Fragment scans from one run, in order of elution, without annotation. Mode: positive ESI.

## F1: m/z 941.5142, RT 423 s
#1 575.5068 = 110
#2 599.4992 = 87
#3 601.5174 = 102
#4 739.3962 = 421
#5 740.3902 = 196
#6 750.5532 = 124
#7 755.4225 = 100
#8 757.4500 = 139
#9 760.4887 = 183
#10 761.5043 = 117
#11 777.4194 = 91
#12 939.6148 = 95
#13 939.6689 = 154
#14 941.5113 = 999

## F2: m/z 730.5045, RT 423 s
#1 259.2278 = 151
#2 272.2451 = 189
#3 276.2556 = 999
#4 277.2578 = 201
#5 294.2675 = 96
#6 368.3073 = 154
#7 530.4905 = 327
#8 531.4933 = 118
#9 548.5023 = 187
#10 597.4869 = 134
#11 635.4659 = 251
#12 636.4690 = 95
#13 710.5596 = 112
#14 727.5137 = 101

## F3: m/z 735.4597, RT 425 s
#1 120.9404 = 300
#2 163.9866 = 362
#3 575.5015 = 237
#4 597.4894 = 450
#5 598.4886 = 121
#6 619.4708 = 490
#7 620.4725 = 198
#8 635.4638 = 999
#9 636.4690 = 450
#10 637.4757 = 277
#11 695.4633 = 132
#12 717.4515 = 198
#13 733.4440 = 295
#14 735.4597 = 129

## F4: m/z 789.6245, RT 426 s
#1 184.0531 = 81
#2 259.2277 = 170
#3 272.2444 = 198
#4 276.2554 = 999
#5 277.2564 = 148
#6 294.2691 = 120
#7 368.3067 = 196
#8 530.4901 = 547
#9 531.4953 = 192
#10 532.5078 = 103
#11 548.5007 = 381
#12 549.5084 = 169
#13 710.5595 = 417
#14 711.5658 = 133

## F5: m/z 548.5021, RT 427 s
#1 81.0396 = 55
#2 96.0546 = 46
#3 121.0740 = 55
#4 133.0761 = 80
#5 147.0934 = 50
#6 259.2292 = 138
#7 272.2448 = 142
#8 276.2556 = 999
#9 277.2593 = 223
#10 282.2638 = 44
#11 294.2679 = 130
#12 338.2966 = 56
#13 545.4482 = 55
#14 546.4470 = 57

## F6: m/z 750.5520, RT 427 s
#1 496.3231 = 5
#2 750.5521 = 999

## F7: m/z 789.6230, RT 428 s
#1 259.2263 = 169
#2 272.2453 = 183
#3 276.2556 = 999
#4 277.2575 = 207
#5 368.3070 = 186
#6 530.4922 = 455
#7 531.4929 = 198
#8 532.5071 = 93
#9 548.5004 = 324
#10 549.5069 = 200
#11 599.4991 = 79
#12 613.4864 = 95
#13 710.5558 = 263
#14 711.5609 = 110

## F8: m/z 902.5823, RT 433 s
#1 188.0718 = 82
#2 220.0192 = 59
#3 263.2231 = 66
#4 268.0439 = 31
#5 286.0579 = 29
#6 304.0658 = 53
#7 305.9694 = 72
#8 599.5035 = 999
#9 600.5063 = 471
#10 601.5099 = 110
#11 655.4911 = 47
#12 818.5404 = 48
#13 866.5616 = 26
#14 902.5841 = 44

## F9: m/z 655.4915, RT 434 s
#1 282.2658 = 10
#2 301.2034 = 6
#3 303.2177 = 5
#4 319.2126 = 34
#5 320.2172 = 7
#6 337.2617 = 18
#7 338.2676 = 6
#8 339.2697 = 6
#9 375.2416 = 15
#10 376.2461 = 5
#11 617.5034 = 5
#12 638.6089 = 11
#13 653.4755 = 47
#14 655.4910 = 999

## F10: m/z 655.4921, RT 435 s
#1 264.2560 = 34
#2 282.2659 = 62
#3 300.2794 = 28
#4 303.2201 = 59
#5 304.2252 = 17
#6 317.1991 = 36
#7 319.2142 = 78
#8 320.2170 = 18
#9 337.2648 = 49
#10 375.2433 = 59
#11 638.6082 = 54
#12 639.6119 = 22
#13 653.4762 = 483
#14 655.4915 = 999

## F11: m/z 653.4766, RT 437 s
#1 95.0554 = 12
#2 122.0699 = 14
#3 264.2543 = 14
#4 282.2676 = 52
#5 300.2785 = 21
#6 317.1977 = 99
#7 318.2014 = 13
#8 319.2139 = 17
#9 335.2481 = 15
#10 337.2649 = 34
#11 373.2271 = 42
#12 638.6129 = 26
#13 639.6100 = 12
#14 653.4764 = 999

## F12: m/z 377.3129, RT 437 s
#1 69.0371 = 267
#2 109.0738 = 292
#3 145.0767 = 240
#4 157.0783 = 459
#5 183.0967 = 349
#6 197.1151 = 258
#7 199.1298 = 437
#8 211.1323 = 360
#9 213.1456 = 240
#10 237.1480 = 717
#11 251.1654 = 528
#12 252.1728 = 999
#13 253.1776 = 510
#14 377.3133 = 441

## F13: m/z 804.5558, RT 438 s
#1 86.0659 = 65
#2 146.9581 = 707
#3 184.0536 = 125
#4 276.2562 = 111
#5 465.2336 = 71
#6 562.5223 = 91
#7 599.5030 = 265
#8 600.5121 = 125
#9 621.4861 = 872
#10 622.4906 = 410
#11 623.4949 = 102
#12 745.4831 = 801
#13 746.4878 = 330
#14 804.5552 = 999

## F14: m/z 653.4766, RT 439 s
#1 264.2546 = 15
#2 282.2657 = 37
#3 300.2777 = 11
#4 317.1977 = 108
#5 318.2010 = 23
#6 319.2068 = 7
#7 337.2638 = 19
#8 338.2670 = 7
#9 373.2269 = 57
#10 374.2290 = 19
#11 620.6036 = 7
#12 638.6083 = 29
#13 639.6100 = 7
#14 653.4762 = 999

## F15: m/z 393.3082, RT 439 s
#1 121.0756 = 41
#2 157.0813 = 41
#3 199.1251 = 43
#4 211.1302 = 52
#5 223.1315 = 36
#6 224.1401 = 68
#7 227.1277 = 50
#8 241.1444 = 37
#9 253.1432 = 216
#10 254.1450 = 49
#11 267.1606 = 69
#12 268.1684 = 999
#13 269.1712 = 190
#14 393.3071 = 551

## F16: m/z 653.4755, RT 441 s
#1 264.2570 = 30
#2 282.2666 = 91
#3 283.2702 = 13
#4 300.2776 = 27
#5 310.3005 = 17
#6 317.1978 = 135
#7 318.2039 = 18
#8 319.2146 = 12
#9 337.2654 = 14
#10 373.2265 = 44
#11 620.5983 = 11
#12 638.6066 = 65
#13 639.6122 = 17
#14 653.4762 = 999

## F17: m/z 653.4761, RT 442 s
#1 264.2558 = 24
#2 282.2657 = 53
#3 299.2901 = 11
#4 300.2789 = 20
#5 310.3008 = 13
#6 317.1982 = 121
#7 318.1997 = 34
#8 327.3249 = 12
#9 337.2635 = 17
#10 373.2269 = 36
#11 565.5662 = 9
#12 620.5966 = 11
#13 638.6038 = 32
#14 653.4750 = 999

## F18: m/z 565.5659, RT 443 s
#1 122.0684 = 27
#2 281.2816 = 185
#3 282.2661 = 999
#4 283.2711 = 189
#5 299.2933 = 229
#6 300.2960 = 39
#7 309.3150 = 168
#8 310.3001 = 966
#9 311.3029 = 223
#10 312.3068 = 33
#11 327.3253 = 254
#12 328.3289 = 53
#13 429.3234 = 30
#14 565.5661 = 111

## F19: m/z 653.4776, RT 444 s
#1 264.2562 = 27
#2 281.2816 = 26
#3 282.2664 = 116
#4 299.2912 = 23
#5 300.2794 = 33
#6 310.2996 = 54
#7 317.1975 = 234
#8 318.2042 = 39
#9 319.2074 = 27
#10 327.3255 = 24
#11 337.2632 = 25
#12 373.2268 = 82
#13 638.6068 = 67
#14 653.4767 = 999

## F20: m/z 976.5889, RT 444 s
#1 254.0772 = 83
#2 280.0953 = 35
#3 378.0774 = 999
#4 379.0806 = 196
#5 380.0820 = 25
#6 976.5889 = 118

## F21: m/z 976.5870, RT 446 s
#1 254.0759 = 79
#2 280.0965 = 31
#3 378.0771 = 999
#4 379.0794 = 198
#5 380.0805 = 32
#6 599.4977 = 26
#7 976.5840 = 130

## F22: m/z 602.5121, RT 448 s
#1 105.0411 = 72
#2 255.1067 = 49
#3 261.2062 = 38
#4 295.1118 = 40
#5 319.2092 = 64
#6 375.2169 = 39
#7 375.2472 = 61
#8 557.4891 = 45
#9 599.3046 = 54
#10 599.4396 = 60
#11 599.5060 = 54
#12 600.4315 = 42
#13 600.4960 = 118
#14 602.5132 = 999

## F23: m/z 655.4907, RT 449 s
#1 313.2629 = 35
#2 317.1969 = 33
#3 319.2139 = 89
#4 333.2319 = 32
#5 335.2471 = 25
#6 337.2632 = 29
#7 341.2002 = 111
#8 342.2031 = 29
#9 373.2268 = 176
#10 374.2288 = 56
#11 375.2346 = 26
#12 594.5041 = 37
#13 653.4769 = 152
#14 655.4918 = 999

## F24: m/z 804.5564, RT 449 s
#1 86.0648 = 141
#2 146.9582 = 856
#3 261.2077 = 88
#4 573.4830 = 113
#5 599.5008 = 311
#6 600.5029 = 133
#7 621.4858 = 999
#8 622.4848 = 310
#9 631.4881 = 83
#10 745.4806 = 648
#11 746.4827 = 354
#12 747.4772 = 97
#13 801.6228 = 85
#14 804.5592 = 878

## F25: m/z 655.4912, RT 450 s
#1 313.2606 = 21
#2 319.2137 = 164
#3 320.2179 = 20
#4 333.2295 = 26
#5 335.2452 = 31
#6 337.2628 = 17
#7 341.2019 = 42
#8 342.2015 = 21
#9 343.2108 = 16
#10 373.2288 = 137
#11 374.2310 = 30
#12 375.2404 = 35
#13 653.4747 = 163
#14 655.4913 = 999

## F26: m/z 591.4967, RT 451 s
#1 105.0413 = 110
#2 121.0741 = 56
#3 122.0681 = 68
#4 123.0155 = 95
#5 261.2070 = 132
#6 310.2988 = 76
#7 313.2647 = 226
#8 314.2658 = 63
#9 335.2502 = 131
#10 588.4429 = 65
#11 588.5504 = 999
#12 589.4260 = 59
#13 589.4771 = 79
#14 589.5543 = 294

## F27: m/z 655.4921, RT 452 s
#1 282.2703 = 19
#2 310.2992 = 36
#3 317.2019 = 23
#4 319.2149 = 143
#5 320.2169 = 23
#6 333.2296 = 25
#7 339.2759 = 27
#8 341.1988 = 24
#9 373.2256 = 71
#10 374.2259 = 23
#11 375.2455 = 74
#12 653.2794 = 16
#13 653.4733 = 132
#14 655.4924 = 999

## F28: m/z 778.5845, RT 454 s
#1 184.0534 = 482
#2 185.0579 = 18
#3 778.5847 = 999

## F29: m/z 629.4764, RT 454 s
#1 123.0160 = 9
#2 282.2675 = 17
#3 310.2982 = 15
#4 313.2591 = 17
#5 317.1978 = 60
#6 318.1994 = 17
#7 327.3231 = 11
#8 337.2620 = 8
#9 373.2285 = 27
#10 375.2434 = 13
#11 565.5652 = 7
#12 627.4465 = 7
#13 627.5168 = 8
#14 629.4751 = 999

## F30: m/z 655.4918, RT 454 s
#1 107.0593 = 20
#2 122.0706 = 21
#3 179.1234 = 22
#4 277.2028 = 30
#5 317.1973 = 19
#6 319.2134 = 92
#7 320.2192 = 27
#8 339.2823 = 22
#9 341.1982 = 38
#10 373.2281 = 37
#11 375.2425 = 274
#12 376.2456 = 80
#13 653.4896 = 70
#14 655.4911 = 999

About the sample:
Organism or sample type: Agaricus californicus
Mass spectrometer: impact HD
Study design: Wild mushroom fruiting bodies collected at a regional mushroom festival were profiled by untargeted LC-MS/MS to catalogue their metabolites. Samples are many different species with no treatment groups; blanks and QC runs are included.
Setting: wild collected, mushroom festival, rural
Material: mushroom fruiting body tissue
Extract: methanol
Data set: Mount Pisgah Mushrooms 2019 Samples
Repository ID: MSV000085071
